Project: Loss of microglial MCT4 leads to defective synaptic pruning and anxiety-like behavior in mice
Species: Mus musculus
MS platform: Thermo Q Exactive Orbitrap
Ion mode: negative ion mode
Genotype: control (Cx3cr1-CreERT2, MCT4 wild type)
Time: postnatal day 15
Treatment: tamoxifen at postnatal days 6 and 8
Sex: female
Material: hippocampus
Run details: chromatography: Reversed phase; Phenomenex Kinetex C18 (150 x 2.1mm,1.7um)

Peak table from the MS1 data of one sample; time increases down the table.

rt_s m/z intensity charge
226 147.945 4.5e4 -
226 185.117 4.3e4 -
226 157.086 4.3e4 -
226 105.959 3.8e4 -
226 315.181 3.8e4 -
226 85.028 3.8e4 -
226 554.346 3.7e4 -
226 343.212 2.9e4 -
226 173.117 2.9e4 -
226 212.979 2.8e4 -
226 122.031 2.8e4 -
226 122.071 2.5e4 -
226 114.018 2.5e4 -
226 301.165 2.3e4 -
226 145.086 2.3e4 -
226 169.086 2.1e4 -
226 100.003 1.7e4 -
226 298.878 9.3e4 -
226 100.966 9.3e4 -
226 324.872 8.0e4 -
226 214.921 7.7e4 -
226 500.778 6.9e4 -
226 383.875 6.4e4 -
226 460.820 6.0e4 -
226 381.880 5.8e4 -
226 452.278 5.0e4 -
226 323.875 5.0e4 -
226 520.786 4.9e4 -
226 474.792 4.8e4 -
226 226.943 4.7e4 -
226 476.789 4.2e4 -
226 281.866 4.1e4 -
226 498.783 3.6e4 -
226 303.903 3.6e4 -
226 72.992 3.3e4 -
226 286.910 3.1e4 -
226 241.940 2.8e4 -
226 243.902 2.4e4 -
226 161.044 2.4e4 -
226 148.990 1.7e4 -
